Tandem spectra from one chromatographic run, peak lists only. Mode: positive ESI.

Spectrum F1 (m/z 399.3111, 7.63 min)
109.1080   5.6%, 189.1706   5.4%, 215.1829   11.3%, 399.3112   100.0%

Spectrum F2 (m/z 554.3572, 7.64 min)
115.0824   0.7%, 117.0604   2.6%, 117.0976   3.3%, 175.1397   1.6%, 314.2058   1.0%, 331.1759   0.7%, 331.2151   1.0%, 389.2187   2.4%, 429.2861   0.7%, 447.2715   1.4%, 505.3066   2.0%, 518.3442   1.8%, 518.8489   1.8%, 525.3563   5.1%, 525.8552   2.2%, 526.3515   1.3%, 526.8544   0.7%, 554.3564   100.0%

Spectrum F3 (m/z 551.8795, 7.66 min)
117.0609   37.3%, 117.0970   77.7%, 118.1027   23.3%, 157.1283   25.5%, 175.1402   48.0%, 233.1779   21.8%, 331.1800   20.6%, 371.2413   20.6%, 389.2172   59.1%, 389.2542   28.9%, 447.2564   60.3%, 505.2993   61.8%, 518.3460   49.3%, 518.8443   30.9%, 525.3516   100.0%, 525.8569   69.1%, 526.3544   37.0%, 548.3458   26.2%

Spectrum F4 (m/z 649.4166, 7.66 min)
115.0824   1.4%, 117.0976   3.4%, 131.0764   18.0%, 132.0814   1.9%, 175.1375   2.0%, 193.1170   1.3%, 230.1247   2.6%, 327.1799   1.3%, 613.3314   1.3%, 613.4054   22.8%, 613.9046   12.2%, 614.4071   5.9%, 614.9107   2.5%, 646.4030   2.8%, 647.4330   3.3%, 649.4158   100.0%

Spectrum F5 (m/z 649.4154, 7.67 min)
103.0807   3.0%, 117.0967   2.7%, 131.0762   14.8%, 132.0747   1.4%, 175.1401   3.0%, 189.1193   1.4%, 247.1592   1.3%, 335.2577   1.6%, 336.2586   1.2%, 385.2225   1.8%, 501.2944   1.4%, 613.4056   17.9%, 613.9050   12.0%, 614.4045   6.8%, 614.9062   2.8%, 647.4376   3.8%, 649.4172   100.0%

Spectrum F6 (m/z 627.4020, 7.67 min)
87.0507   1.4%, 103.0817   3.4%, 117.0972   4.9%, 131.0767   11.8%, 149.1371   1.3%, 175.1329   1.3%, 487.3320   1.2%, 591.3923   23.8%, 591.8271   1.5%, 591.8912   15.6%, 592.3958   6.9%, 592.8891   1.3%, 598.4007   1.4%, 623.8687   1.5%, 627.4029   100.0%

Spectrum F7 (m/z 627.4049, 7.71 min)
103.0814   1.1%, 117.0961   5.3%, 131.0764   4.2%, 175.1382   3.0%, 233.1808   1.7%, 303.1491   1.0%, 317.1814   2.1%, 335.1971   2.4%, 361.1846   1.7%, 389.2504   1.4%, 477.2663   1.5%, 591.3936   6.9%, 591.8923   5.9%, 592.4014   1.8%, 592.9170   1.3%, 598.4086   1.0%, 598.9148   1.0%, 627.4041   100.0%

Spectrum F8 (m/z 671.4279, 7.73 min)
117.0968   4.3%, 131.0747   1.5%, 175.1387   2.7%, 186.1283   1.9%, 233.1788   2.3%, 235.1240   1.3%, 331.2119   1.4%, 333.1553   2.3%, 348.2900   2.1%, 389.2503   2.3%, 391.2019   1.7%, 449.2377   1.4%, 507.2775   1.7%, 565.3177   1.6%, 623.3630   1.4%, 635.4202   1.9%, 642.4344   1.7%, 671.4283   100.0%

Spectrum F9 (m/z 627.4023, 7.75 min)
87.0520   0.9%, 99.0861   1.1%, 103.0454   1.6%, 117.0969   3.9%, 157.1087   0.9%, 175.1383   3.2%, 205.1109   0.9%, 233.1797   1.1%, 331.2110   0.9%, 361.1854   1.6%, 419.2285   1.7%, 477.2680   1.6%, 591.3954   1.7%, 591.8961   0.9%, 593.3499   1.4%, 598.4011   2.8%, 598.8972   1.8%, 627.4017   100.0%

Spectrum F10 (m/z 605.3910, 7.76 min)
87.0516   1.2%, 99.0866   1.4%, 108.0918   1.4%, 117.0967   3.1%, 131.0760   1.1%, 157.1268   1.1%, 165.0963   2.7%, 175.1384   3.9%, 375.2019   1.2%, 433.2431   1.6%, 545.3675   1.0%, 547.3611   1.0%, 569.3810   5.0%, 569.8812   1.4%, 576.3829   2.4%, 576.8823   1.3%, 603.4052   1.0%, 605.3879   100.0%

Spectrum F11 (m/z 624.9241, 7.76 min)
103.0455   40.1%, 117.0976   100.0%, 131.0762   29.2%, 157.1256   30.1%, 175.1378   72.4%, 233.1789   33.6%, 313.2002   32.3%, 361.1826   53.2%, 389.2544   32.7%, 419.2247   40.1%, 477.2667   59.1%, 535.3048   30.0%, 591.3855   44.6%, 593.3555   31.3%, 598.3975   46.1%, 598.9021   33.2%, 621.4169   47.8%, 622.0304   92.4%

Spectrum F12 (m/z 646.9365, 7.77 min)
99.0861   35.0%, 103.0463   46.9%, 117.0965   78.9%, 131.0775   40.2%, 157.1112   40.0%, 157.1265   37.0%, 175.1378   100.0%, 233.1815   40.6%, 405.2104   50.4%, 613.8892   42.4%, 620.4130   79.8%, 620.9247   48.7%, 621.4210   45.7%, 637.3810   43.3%, 638.3840   40.9%, 643.4252   97.8%, 643.9279   66.9%, 645.3806   37.4%

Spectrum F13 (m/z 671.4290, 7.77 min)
103.0459   3.5%, 117.0963   6.5%, 147.0701   1.8%, 157.1228   1.7%, 175.1400   3.1%, 186.1270   1.5%, 233.1774   2.5%, 348.2943   1.4%, 391.1917   1.8%, 449.2299   1.4%, 507.2823   1.9%, 623.3699   2.4%, 635.4137   2.6%, 635.9171   1.6%, 642.4332   1.6%, 642.9320   1.9%, 669.3719   2.9%, 671.4290   100.0%

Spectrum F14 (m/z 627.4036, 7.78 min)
87.0498   1.0%, 103.0448   1.6%, 117.0965   2.9%, 157.1088   1.3%, 175.1380   2.0%, 233.1777   1.2%, 303.1493   1.0%, 313.2039   1.2%, 361.1847   1.7%, 419.2232   1.7%, 477.2682   1.5%, 478.2712   1.0%, 535.3110   1.6%, 593.3568   1.7%, 598.4005   2.9%, 598.9055   1.6%, 599.4016   1.2%, 627.4026   100.0%

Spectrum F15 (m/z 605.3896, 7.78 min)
99.0877   1.0%, 103.0449   1.3%, 117.0970   3.0%, 157.1271   1.0%, 165.0961   2.2%, 175.1377   2.1%, 233.1794   1.1%, 375.1981   1.8%, 433.2401   2.0%, 491.2831   1.4%, 547.3654   1.1%, 549.3187   1.3%, 569.3773   1.4%, 576.3856   2.3%, 576.8909   1.2%, 577.3898   1.0%, 602.3845   1.0%, 605.3899   100.0%

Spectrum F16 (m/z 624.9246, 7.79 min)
87.0512   19.4%, 103.0445   31.7%, 117.0979   64.8%, 131.0760   28.4%, 175.1390   55.0%, 186.1277   26.3%, 205.1098   19.5%, 361.1853   33.3%, 389.2531   22.3%, 419.2221   32.7%, 477.2651   35.3%, 535.3105   32.3%, 591.3888   34.0%, 598.3962   51.0%, 621.4170   75.7%, 621.9191   32.9%, 622.0306   100.0%, 623.0300   33.1%

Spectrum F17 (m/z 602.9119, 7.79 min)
99.0873   46.7%, 103.0472   80.2%, 108.0924   62.4%, 117.0967   100.0%, 161.0882   67.9%, 165.0966   94.5%, 175.1368   78.1%, 233.1786   81.6%, 313.2028   47.5%, 317.1583   53.4%, 375.2029   79.6%, 389.2530   54.8%, 433.2463   73.2%, 549.3206   60.9%, 569.3710   72.9%, 576.3909   81.6%, 576.8878   91.6%, 599.3967   48.4%

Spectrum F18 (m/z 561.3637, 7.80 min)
117.0952   2.3%, 131.0757   11.3%, 175.1403   2.0%, 313.2051   3.2%, 389.2563   1.5%, 447.2900   1.7%, 505.3413   2.1%, 516.3367   1.8%, 519.3107   4.0%, 525.3539   40.9%, 525.8547   29.2%, 526.3570   8.9%, 526.8543   4.5%, 558.0296   2.6%, 558.3548   3.6%, 559.3083   1.9%, 559.3934   2.3%, 561.3644   100.0%

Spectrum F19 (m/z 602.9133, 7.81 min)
87.0496   33.3%, 103.0459   33.3%, 117.0955   81.5%, 131.0758   30.2%, 165.0969   28.9%, 175.1372   84.4%, 317.1611   38.9%, 331.2151   30.6%, 375.2016   49.0%, 429.2814   27.6%, 433.2417   81.3%, 491.2812   51.5%, 549.3282   41.0%, 569.3803   33.9%, 576.3878   100.0%, 576.8953   53.8%, 599.4021   30.4%, 601.3504   32.2%

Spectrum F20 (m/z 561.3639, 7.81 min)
103.0808   2.0%, 117.0981   4.7%, 118.1012   1.7%, 131.0751   10.5%, 189.1220   1.9%, 201.1028   1.9%, 313.2036   1.8%, 505.3342   2.4%, 519.3165   1.7%, 525.3535   44.8%, 525.8531   23.0%, 526.3533   8.7%, 558.0222   4.3%, 558.3580   5.3%, 558.6918   1.8%, 559.0309   2.6%, 559.3748   4.8%, 561.3636   100.0%

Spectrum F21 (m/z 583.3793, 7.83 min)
87.0519   1.3%, 99.0875   1.3%, 117.0616   1.1%, 117.0975   2.3%, 175.1375   3.2%, 233.1791   1.8%, 331.1778   1.2%, 389.2246   1.2%, 447.2567   1.5%, 447.3144   1.0%, 505.2989   1.7%, 547.3647   4.0%, 554.3736   5.1%, 554.8768   4.8%, 555.3806   1.3%, 558.0245   0.9%, 563.3345   1.7%, 583.3771   100.0%

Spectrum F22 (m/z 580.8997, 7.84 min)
115.0826   18.6%, 117.0589   31.6%, 117.0970   75.1%, 131.0793   42.2%, 175.1368   50.6%, 233.1791   22.7%, 313.2039   25.5%, 331.1718   18.8%, 389.2185   62.4%, 429.2878   17.7%, 447.2542   26.2%, 447.3000   20.1%, 505.3094   26.8%, 547.3654   34.4%, 554.3794   100.0%, 554.8752   71.0%, 577.3841   45.0%, 579.3626   18.0%

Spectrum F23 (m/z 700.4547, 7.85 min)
103.0816   2.8%, 131.0761   16.3%, 664.4424   13.4%, 664.9415   6.2%, 665.4474   4.5%, 665.9441   1.9%, 696.9252   3.1%, 697.4488   2.4%, 700.4503   100.0%

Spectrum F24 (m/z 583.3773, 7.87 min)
117.0605   1.4%, 117.0968   2.9%, 131.0768   1.6%, 175.1401   1.6%, 233.1812   1.1%, 313.2040   1.2%, 331.1746   1.0%, 331.2130   0.8%, 389.2183   1.6%, 389.2509   1.5%, 447.2627   1.8%, 448.2634   0.9%, 505.3007   1.9%, 528.3470   1.1%, 554.3774   5.3%, 554.8760   4.9%, 563.3350   1.0%, 583.3773   100.0%

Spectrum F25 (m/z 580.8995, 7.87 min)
81.0394   20.0%, 117.0610   34.1%, 117.0960   57.9%, 131.0772   23.6%, 175.1383   27.7%, 233.1794   25.1%, 313.1703   22.7%, 331.1791   24.0%, 389.2169   43.1%, 389.2467   36.0%, 447.2613   30.2%, 505.2989   26.0%, 554.3737   100.0%, 554.8709   47.2%, 555.3758   31.8%, 563.3400   33.2%, 577.3819   27.1%, 579.3382   28.7%

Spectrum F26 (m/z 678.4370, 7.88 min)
103.0816   2.2%, 117.0963   4.6%, 131.0750   9.6%, 175.1364   2.6%, 189.1207   3.6%, 233.1812   2.6%, 637.3840   2.8%, 642.4282   13.6%, 642.9293   7.5%, 643.4263   3.6%, 675.4016   2.2%, 676.4177   7.1%, 678.4367   100.0%

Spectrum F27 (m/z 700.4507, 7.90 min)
103.0468   1.9%, 117.0960   6.1%, 131.0760   3.7%, 137.1140   1.7%, 175.1367   4.1%, 233.1781   2.7%, 313.2017   1.8%, 333.1566   1.8%, 371.2433   1.4%, 389.2506   1.5%, 391.1932   1.5%, 449.2374   1.3%, 664.4323   1.6%, 664.9434   2.2%, 671.4452   2.0%, 671.9517   1.6%, 681.4023   1.3%, 700.4492   100.0%

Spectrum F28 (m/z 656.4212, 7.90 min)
99.0858   1.7%, 103.0818   2.1%, 115.0791   1.3%, 117.0976   5.4%, 131.0747   6.0%, 175.1385   5.8%, 233.1802   2.2%, 247.1576   1.3%, 327.1801   1.4%, 345.1930   1.5%, 371.2408   1.7%, 389.2544   2.3%, 593.3544   1.3%, 596.3892   2.4%, 620.4112   7.6%, 620.9133   5.8%, 621.4099   2.8%, 656.4239   100.0%

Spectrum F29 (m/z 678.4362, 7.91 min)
103.0461   1.6%, 115.0823   2.5%, 117.0976   6.0%, 131.0756   3.8%, 175.1360   4.1%, 233.1822   1.4%, 389.2551   1.9%, 463.2591   1.4%, 521.2900   1.1%, 579.3414   1.5%, 637.3764   1.1%, 642.4201   3.0%, 642.9210   2.5%, 643.4262   1.1%, 649.4387   2.2%, 675.4135   1.8%, 676.4177   3.6%, 678.4363   100.0%

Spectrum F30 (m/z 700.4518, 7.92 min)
99.0882   1.9%, 103.0442   2.1%, 117.0977   7.2%, 131.0758   2.0%, 157.1076   1.5%, 175.1372   3.9%, 186.1288   2.5%, 233.1807   2.0%, 313.2046   1.4%, 333.1564   1.4%, 389.2491   1.3%, 391.1990   2.0%, 507.2800   1.3%, 623.3605   1.6%, 671.4468   1.9%, 671.9526   1.6%, 681.4024   1.8%, 700.4493   100.0%

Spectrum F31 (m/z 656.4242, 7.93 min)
99.0885   1.4%, 103.0455   1.6%, 108.0921   1.7%, 117.0978   3.4%, 131.0754   2.0%, 157.1262   1.6%, 175.1369   2.7%, 233.1805   1.8%, 419.2231   1.5%, 429.2810   1.4%, 447.2970   1.2%, 535.3112   1.1%, 593.3443   1.3%, 596.3933   2.1%, 620.4180   2.9%, 620.9084   1.9%, 627.4207   1.2%, 656.4229   100.0%

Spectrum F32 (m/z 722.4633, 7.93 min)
99.0868   2.4%, 117.0969   7.2%, 131.0768   2.8%, 133.0895   2.2%, 157.1103   1.7%, 157.1290   4.1%, 175.1380   6.4%, 186.1290   2.0%, 233.1802   3.7%, 313.2040   1.9%, 319.1411   2.2%, 389.2539   2.9%, 447.2957   2.6%, 551.3065   2.8%, 609.3446   1.9%, 667.3875   2.0%, 693.9666   2.0%, 722.4638   100.0%

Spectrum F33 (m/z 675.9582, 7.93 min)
103.0473   50.2%, 117.0986   100.0%, 157.1112   33.9%, 175.1384   91.8%, 233.1816   64.6%, 255.1619   36.1%, 313.2018   37.5%, 347.1747   37.5%, 389.2548   60.4%, 405.2127   45.0%, 447.2950   31.1%, 521.3007   30.9%, 579.3337   62.1%, 637.3751   45.5%, 642.9326   40.0%, 649.4385   47.9%, 672.4473   90.5%, 672.9435   50.7%

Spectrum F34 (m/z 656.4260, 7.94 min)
103.0449   1.1%, 117.0976   5.8%, 131.0767   1.1%, 175.1379   3.1%, 233.1785   1.6%, 313.2015   1.3%, 331.2097   1.3%, 361.1839   1.5%, 389.2552   1.5%, 419.2277   2.2%, 447.2999   1.3%, 477.2720   1.4%, 535.3116   1.4%, 593.3547   1.4%, 596.3987   1.4%, 627.4235   2.1%, 627.9243   1.8%, 656.4244   100.0%

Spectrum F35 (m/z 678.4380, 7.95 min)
103.0468   1.6%, 117.0981   4.8%, 131.0776   1.7%, 157.1088   1.7%, 163.1015   1.2%, 175.1373   1.9%, 186.1305   1.5%, 233.1806   2.5%, 313.2035   1.7%, 389.2520   2.5%, 405.2113   2.4%, 521.2935   1.4%, 579.3380   1.6%, 637.3804   1.9%, 649.4443   1.3%, 649.9386   1.3%, 676.4219   1.2%, 678.4380   100.0%

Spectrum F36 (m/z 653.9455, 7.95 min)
99.0882   36.3%, 103.0468   39.2%, 117.0977   81.2%, 157.1290   41.7%, 175.1391   100.0%, 186.1292   37.3%, 233.1775   49.1%, 331.2096   36.9%, 361.1888   47.5%, 389.2495   38.1%, 419.2284   44.2%, 477.2735   32.4%, 535.3116   34.4%, 593.3506   33.5%, 627.4223   47.9%, 627.9260   52.5%, 650.4399   36.6%, 651.3989   57.1%

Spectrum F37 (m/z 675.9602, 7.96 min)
87.0517   32.9%, 117.0966   90.0%, 131.0750   37.0%, 157.1104   31.8%, 157.1262   29.4%, 175.1386   86.1%, 233.1764   34.2%, 313.2024   27.6%, 347.1697   32.9%, 405.2120   38.1%, 447.3002   25.5%, 463.2486   26.8%, 637.3824   23.2%, 642.9307   23.2%, 649.4299   28.4%, 649.9366   21.7%, 672.4445   100.0%, 672.9528   43.4%

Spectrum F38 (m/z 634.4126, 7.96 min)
87.0523   1.4%, 103.0438   1.5%, 117.0976   3.6%, 157.1262   1.1%, 175.1383   3.1%, 233.1805   1.7%, 389.2501   1.4%, 433.2372   1.4%, 491.2812   1.5%, 549.3130   1.4%, 598.4017   1.6%, 598.9089   1.1%, 605.4102   1.7%, 605.9068   1.8%, 631.4026   1.4%, 631.4561   1.5%, 632.4635   1.2%, 634.4117   100.0%

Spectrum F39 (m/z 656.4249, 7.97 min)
103.0446   1.9%, 117.0962   3.5%, 147.0713   1.1%, 157.1264   1.3%, 175.1382   2.8%, 205.1116   1.1%, 233.1776   1.2%, 361.1861   2.0%, 389.2560   1.2%, 419.2262   2.1%, 447.2940   1.1%, 477.2734   1.5%, 535.3088   1.4%, 593.3522   1.3%, 627.4252   2.1%, 627.9237   1.6%, 651.3954   2.3%, 656.4249   100.0%

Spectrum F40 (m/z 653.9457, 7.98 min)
103.0466   33.4%, 117.0971   100.0%, 157.1093   43.5%, 175.1387   63.8%, 186.1306   28.4%, 205.1113   28.4%, 233.1785   33.7%, 361.1876   37.8%, 389.2558   29.1%, 419.2314   37.8%, 447.2942   31.2%, 535.3087   29.9%, 593.3473   28.8%, 627.4227   37.5%, 627.9262   28.8%, 650.4330   46.2%, 651.3935   39.5%, 652.3925   30.2%

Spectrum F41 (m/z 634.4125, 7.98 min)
99.0872   1.4%, 103.0452   1.3%, 117.0972   3.8%, 157.1111   1.0%, 157.1271   1.2%, 175.1386   2.5%, 375.2033   1.1%, 433.2452   2.9%, 491.2854   2.4%, 505.3350   1.0%, 549.3250   1.5%, 598.4023   1.1%, 605.4091   2.6%, 605.9133   2.0%, 606.4031   1.1%, 607.3722   1.2%, 631.4114   1.0%, 634.4113   100.0%

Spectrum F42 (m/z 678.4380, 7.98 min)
103.0444   1.5%, 117.0960   3.6%, 131.0781   1.4%, 157.1273   1.8%, 175.1370   2.8%, 233.1784   2.3%, 313.2055   2.1%, 347.1718   1.4%, 389.2584   1.8%, 405.2131   1.7%, 463.2601   2.3%, 521.3065   1.5%, 579.3347   1.7%, 637.3735   1.7%, 642.4335   1.6%, 642.9313   1.4%, 649.4349   2.5%, 678.4368   100.0%

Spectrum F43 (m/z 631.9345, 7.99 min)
87.0516   26.8%, 103.0447   34.7%, 117.0974   100.0%, 157.1270   37.6%, 161.0875   28.1%, 175.1388   73.6%, 233.1838   30.0%, 313.1991   26.5%, 331.2106   22.1%, 375.2037   40.3%, 433.2457   31.7%, 447.2926   22.0%, 491.2881   32.8%, 598.3998   24.0%, 605.4088   36.9%, 605.9093   25.6%, 607.3653   32.3%, 628.4223   21.5%

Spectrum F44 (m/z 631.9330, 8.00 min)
103.0453   32.4%, 117.0985   100.0%, 131.0779   30.8%, 161.0854   36.8%, 175.1384   80.3%, 233.1797   56.2%, 317.1604   36.1%, 375.2043   56.5%, 389.2536   44.4%, 433.2402   65.7%, 447.2913   41.5%, 491.2838   42.4%, 549.3239   47.6%, 598.8976   31.8%, 605.4076   75.4%, 605.9093   48.1%, 607.3676   55.8%, 628.4240   34.1%

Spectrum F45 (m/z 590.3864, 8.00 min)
117.0977   5.1%, 131.0759   8.9%, 175.1386   3.9%, 194.1140   1.8%, 255.1586   1.9%, 371.2393   1.8%, 385.2237   2.2%, 389.2546   4.8%, 403.2357   1.9%, 505.3399   3.7%, 532.6808   6.1%, 533.0170   2.5%, 554.3740   38.8%, 554.8781   20.2%, 555.3820   9.9%, 555.8767   3.3%, 563.3816   2.5%, 590.3851   100.0%

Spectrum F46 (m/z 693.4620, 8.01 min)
99.0879   2.8%, 117.0972   9.5%, 131.0759   7.9%, 157.1075   2.9%, 157.1270   3.0%, 175.1349   5.1%, 313.1974   2.2%, 331.2095   2.4%, 389.2543   2.7%, 447.2983   2.3%, 551.3382   2.3%, 609.3897   2.6%, 656.4241   9.9%, 656.9294   8.1%, 689.9304   6.1%, 690.4324   18.5%, 691.4579   17.9%, 693.4582   100.0%

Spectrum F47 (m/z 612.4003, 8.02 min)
87.0507   2.6%, 99.0886   2.4%, 108.0913   2.1%, 115.0814   2.0%, 117.0964   6.3%, 131.0733   4.5%, 175.1356   7.2%, 189.1181   2.6%, 389.2482   2.3%, 447.2638   2.2%, 552.0330   4.5%, 552.7086   2.0%, 576.3833   3.0%, 576.8789   3.1%, 577.4000   2.1%, 583.4036   3.7%, 583.9033   2.7%, 612.3961   100.0%

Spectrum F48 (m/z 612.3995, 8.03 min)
87.0511   1.9%, 99.0863   1.4%, 117.0966   4.1%, 131.0770   4.2%, 175.1383   2.0%, 195.1426   1.2%, 279.2399   1.2%, 331.1753   1.5%, 389.2558   1.4%, 447.2543   2.1%, 552.0406   2.2%, 552.3668   2.3%, 563.3484   2.0%, 576.3891   1.5%, 576.8896   1.5%, 583.3947   3.6%, 583.8919   3.0%, 612.3977   100.0%

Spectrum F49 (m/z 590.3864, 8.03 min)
117.0966   7.0%, 131.0761   7.7%, 157.1297   2.8%, 175.1388   2.2%, 233.1817   2.5%, 447.2985   5.0%, 505.3317   2.2%, 525.3484   2.4%, 532.6906   3.2%, 533.0185   2.3%, 554.3727   28.4%, 554.8797   21.6%, 555.3754   8.5%, 555.8841   2.3%, 587.4006   2.9%, 590.3845   100.0%

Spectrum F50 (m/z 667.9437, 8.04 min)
87.0514   22.3%, 89.0665   25.8%, 103.0441   27.2%, 115.0809   39.8%, 117.0985   46.4%, 131.0752   46.2%, 133.1057   22.5%, 157.1118   22.5%, 175.1381   78.7%, 634.4121   100.0%, 634.9153   69.2%, 635.4160   31.1%, 664.4372   94.8%, 664.9348   28.9%, 665.4105   51.4%, 665.4526   33.9%, 665.5007   32.2%, 665.9100   30.8%

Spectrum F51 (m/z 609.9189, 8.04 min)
81.0406   33.4%, 117.0593   48.1%, 117.0966   88.5%, 175.1390   44.4%, 233.1775   35.7%, 389.2208   42.4%, 389.2531   51.0%, 429.2850   34.0%, 447.2568   52.7%, 505.3017   45.2%, 506.3084   33.4%, 552.0363   36.3%, 563.3419   45.8%, 576.3953   40.9%, 583.3950   100.0%, 583.8959   73.2%, 606.7273   41.8%, 607.0486   77.8%

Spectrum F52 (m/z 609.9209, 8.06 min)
117.0610   57.8%, 117.0984   60.9%, 131.0776   30.4%, 175.1377   89.7%, 233.1755   27.3%, 371.2003   25.7%, 389.2206   53.7%, 447.2588   50.6%, 505.3001   35.3%, 547.7208   27.6%, 563.3430   55.2%, 583.3923   100.0%, 583.8987   72.7%, 584.3998   36.2%, 606.4005   25.9%, 606.7300   28.5%, 606.9138   52.1%, 607.3826   59.0%

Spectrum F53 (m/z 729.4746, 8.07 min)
87.0507   3.4%, 99.0885   3.6%, 117.0976   9.8%, 131.0760   7.5%, 157.1098   2.8%, 175.1377   5.8%, 186.1276   2.7%, 233.1799   4.8%, 255.1571   2.1%, 291.2184   1.9%, 447.2861   2.0%, 681.4124   2.1%, 693.4536   5.1%, 693.9681   2.5%, 694.4591   2.0%, 727.4808   2.5%, 729.4721   100.0%

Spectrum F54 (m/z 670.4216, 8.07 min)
103.0450   11.3%, 115.0810   16.7%, 117.0976   23.7%, 131.0755   38.9%, 157.1056   8.8%, 175.1382   17.0%, 385.2272   8.0%, 610.7383   7.7%, 611.0721   8.1%, 634.4117   23.8%, 634.9086   17.5%, 635.4216   15.9%, 667.4118   19.9%, 667.4828   11.7%, 667.9169   19.9%, 668.4236   10.1%, 668.9212   7.5%, 670.4235   100.0%

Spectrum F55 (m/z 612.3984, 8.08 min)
117.0606   2.9%, 117.0980   4.0%, 175.1385   2.9%, 233.1782   1.0%, 313.1976   1.4%, 331.1749   1.4%, 371.2023   1.0%, 389.2154   2.0%, 389.2549   2.2%, 390.2160   1.1%, 447.2555   3.1%, 505.3000   2.5%, 563.3426   1.6%, 583.3973   6.7%, 583.8964   3.4%, 584.4026   2.3%, 584.9019   1.1%, 612.3987   100.0%

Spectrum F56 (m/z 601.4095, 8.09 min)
87.0510   5.1%, 117.0603   6.4%, 117.0961   11.7%, 175.1011   4.1%, 175.1362   9.4%, 233.1763   4.2%, 319.1980   16.9%, 320.2009   4.7%, 325.2141   19.4%, 337.2090   100.0%, 338.2114   17.4%, 355.2169   10.2%, 389.2177   8.8%, 447.2614   10.6%, 448.2591   4.4%, 505.2999   4.3%, 563.3386   6.4%, 598.3753   4.0%

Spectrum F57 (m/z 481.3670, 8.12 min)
165.0978   5.1%, 437.3032   3.6%, 465.3856   3.9%, 479.2675   5.4%, 479.3158   41.6%, 481.3658   100.0%

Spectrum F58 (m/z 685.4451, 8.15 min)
103.0457   2.2%, 108.0917   1.2%, 117.0965   5.3%, 157.1075   1.7%, 157.1283   1.7%, 175.1382   3.2%, 186.1275   2.5%, 233.1801   1.6%, 331.2104   1.6%, 361.1830   1.6%, 389.2507   2.1%, 419.2273   2.8%, 447.2946   1.6%, 477.2644   1.3%, 478.2739   1.2%, 593.3498   2.0%, 651.3906   1.6%, 685.4446   100.0%

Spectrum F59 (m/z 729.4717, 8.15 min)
99.0870   1.9%, 103.0445   2.1%, 117.0969   8.7%, 157.1084   3.3%, 157.1258   2.5%, 175.1385   6.6%, 186.1287   2.8%, 233.1801   2.8%, 333.1553   2.2%, 389.2534   3.2%, 391.2007   2.2%, 447.2914   3.0%, 449.2411   2.3%, 507.2740   1.9%, 565.3188   1.7%, 623.3602   2.9%, 681.4063   4.7%, 729.4709   100.0%

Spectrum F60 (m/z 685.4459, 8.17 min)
103.0453   2.3%, 115.0812   1.2%, 117.0975   5.2%, 157.1106   1.3%, 175.1374   3.2%, 205.1116   1.1%, 233.1782   2.4%, 313.2039   2.2%, 361.1872   1.6%, 389.2530   2.4%, 419.2275   1.8%, 447.2908   1.6%, 477.2676   1.9%, 535.3088   2.3%, 536.3165   1.1%, 593.3585   2.3%, 651.3940   2.2%, 685.4459   100.0%

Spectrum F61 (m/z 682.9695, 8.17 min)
103.0451   22.7%, 117.0970   100.0%, 157.1089   29.4%, 157.1279   34.5%, 175.1374   78.8%, 186.1304   25.3%, 205.1113   21.8%, 233.1797   32.7%, 313.2004   25.9%, 331.2141   21.4%, 389.2538   43.4%, 419.2272   33.8%, 447.2933   23.1%, 477.2696   29.5%, 535.3099   21.6%, 593.3527   28.1%, 651.3929   46.1%, 656.4487   26.1%

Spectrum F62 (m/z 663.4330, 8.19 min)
99.0869   1.5%, 103.0459   1.4%, 117.0983   3.6%, 157.1090   3.0%, 175.1380   3.1%, 186.1293   1.8%, 233.1814   1.9%, 375.2019   1.7%, 389.2510   2.5%, 433.2406   2.7%, 447.2912   1.3%, 491.2850   2.8%, 549.3278   1.8%, 607.3693   2.6%, 634.4260   2.3%, 634.9310   1.6%, 661.4664   1.8%, 663.4327   100.0%

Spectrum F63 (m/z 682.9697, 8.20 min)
99.0869   30.1%, 115.0823   34.3%, 117.0975   77.7%, 131.0776   33.4%, 157.1265   35.2%, 175.1392   100.0%, 186.1290   29.7%, 233.1760   35.9%, 389.2538   52.6%, 419.2281   46.5%, 447.2956   33.0%, 477.2751   25.2%, 535.3123   43.2%, 593.3565   34.3%, 651.3970   34.4%, 656.4453   29.1%, 679.4569   85.9%, 679.9628   59.8%

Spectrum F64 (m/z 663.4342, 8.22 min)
103.0445   2.0%, 117.0976   5.1%, 157.1098   1.1%, 157.1271   1.2%, 175.1384   4.3%, 313.2026   1.6%, 317.1623   1.2%, 375.2026   2.6%, 389.2579   1.8%, 433.2444   2.1%, 447.2940   1.4%, 491.2860   2.2%, 505.3307   1.4%, 549.3240   2.7%, 607.3704   2.5%, 634.4321   2.4%, 634.9218   1.1%, 663.4328   100.0%

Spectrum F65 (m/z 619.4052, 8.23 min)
117.0987   7.1%, 131.0761   6.0%, 157.1091   3.7%, 175.1396   5.3%, 189.1148   3.8%, 337.2360   6.0%, 389.2525   3.7%, 403.2352   4.5%, 447.2961   5.6%, 461.2803   3.5%, 505.3463   3.6%, 563.3773   3.8%, 583.3957   45.3%, 583.9001   20.6%, 584.3955   11.2%, 616.7203   3.3%, 617.0517   3.6%, 619.4051   100.0%

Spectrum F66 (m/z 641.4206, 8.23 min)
108.0909   1.9%, 115.0829   2.5%, 117.0595   1.8%, 117.0957   5.0%, 157.1092   1.8%, 157.1257   1.9%, 175.1373   5.0%, 186.1134   1.9%, 233.1779   2.1%, 331.1786   1.7%, 447.2628   3.1%, 505.3371   1.9%, 581.3802   6.0%, 581.7142   7.7%, 605.4081   2.0%, 612.4156   3.2%, 612.9175   4.6%, 641.4189   100.0%

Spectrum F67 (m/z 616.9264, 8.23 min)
81.0380   11.5%, 117.0976   25.4%, 131.0774   27.6%, 157.1279   14.9%, 175.1377   18.9%, 189.1187   13.2%, 447.2974   12.9%, 448.2973   14.4%, 556.6979   18.9%, 557.0417   23.1%, 577.3416   11.3%, 583.3936   100.0%, 583.8972   70.4%, 584.3919   23.4%, 597.3973   16.3%, 613.4057   38.0%, 614.8853   13.7%

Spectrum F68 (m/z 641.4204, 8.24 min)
87.0519   1.7%, 115.0830   1.3%, 117.0961   6.0%, 175.1378   4.3%, 233.1788   1.3%, 273.1339   1.3%, 389.2173   2.3%, 389.2567   1.4%, 447.2603   3.4%, 505.2965   2.1%, 563.3459   1.7%, 581.3867   4.0%, 581.7189   2.8%, 612.4146   3.2%, 612.9117   2.6%, 621.3787   1.4%, 622.3787   1.3%, 641.4189   100.0%

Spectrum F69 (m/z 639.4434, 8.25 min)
117.0594   28.8%, 117.0973   100.0%, 133.0939   46.0%, 157.1116   52.4%, 175.1373   55.4%, 233.1803   34.8%, 389.2208   30.0%, 389.2534   40.3%, 447.2568   42.8%, 505.3001   35.5%, 563.3445   63.9%, 581.3887   33.4%, 581.7177   34.3%, 612.4187   98.9%, 612.9131   35.2%, 613.4176   51.7%, 636.4031   29.7%, 637.6798   32.7%

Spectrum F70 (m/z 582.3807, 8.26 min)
115.0820   4.7%, 117.0966   11.1%, 133.0938   5.6%, 175.1373   5.1%, 233.1796   5.3%, 313.1985   6.8%, 331.2112   8.3%, 389.2525   14.9%, 447.2959   10.1%, 455.2748   4.5%, 487.3248   6.4%, 505.3345   7.6%, 539.3118   6.9%, 542.3380   4.9%, 579.3541   5.7%, 580.0326   4.5%, 580.3703   9.3%, 582.3828   100.0%

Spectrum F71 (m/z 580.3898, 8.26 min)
89.0652   22.4%, 117.0965   100.0%, 131.0757   28.5%, 133.0939   30.1%, 157.1263   27.9%, 175.1392   44.1%, 188.1084   28.3%, 233.1800   25.8%, 313.2034   47.3%, 331.2125   29.0%, 368.2081   30.6%, 371.2381   22.8%, 389.2542   63.0%, 390.2585   23.3%, 429.2846   27.6%, 447.2961   58.2%, 481.2662   34.9%, 505.3327   62.1%

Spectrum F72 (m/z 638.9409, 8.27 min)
115.0813   23.8%, 117.0608   29.7%, 117.0967   100.0%, 175.1370   48.3%, 313.2022   35.4%, 331.1805   28.7%, 389.2173   52.9%, 389.2545   38.0%, 447.2592   54.5%, 505.2950   36.7%, 563.3454   39.3%, 581.3942   37.3%, 612.4142   87.2%, 612.9188   93.6%, 613.4131   25.0%, 621.3827   44.3%, 635.4282   71.0%, 635.7299   25.7%

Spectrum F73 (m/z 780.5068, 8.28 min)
99.0877   3.7%, 117.0987   5.2%, 157.1101   3.0%, 175.1369   8.4%, 180.0922   2.8%, 186.1294   3.2%, 233.1753   2.7%, 244.1714   2.6%, 313.2035   2.5%, 331.2166   3.1%, 389.2561   4.1%, 447.2952   3.5%, 493.2632   2.4%, 551.3027   2.8%, 609.3536   2.7%, 725.4290   5.5%, 778.8727   3.3%, 780.5065   100.0%

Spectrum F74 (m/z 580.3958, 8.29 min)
87.0520   32.7%, 99.0847   49.2%, 115.0825   33.1%, 117.0987   39.2%, 157.1293   53.9%, 175.1369   100.0%, 186.1274   33.5%, 233.1804   41.9%, 313.2052   65.4%, 389.2598   34.2%, 461.2786   43.8%, 505.3344   37.7%

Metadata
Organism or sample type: Mus musculus
Instrument: impact
Sample: time: day 64 post-infection; health: Chagas disease (infected); method: LC-MS C18 positive ESI, maXis Impact; extract: 50% methanol; treatment: Trypanosoma cruzi infection (CL+Luc); latitude and longitude as deposited: 32.84 N, 117.26 W; infection phase: post; material: feces
Tags: Chagas, fecal, Trypanosoma cruzi
Accession: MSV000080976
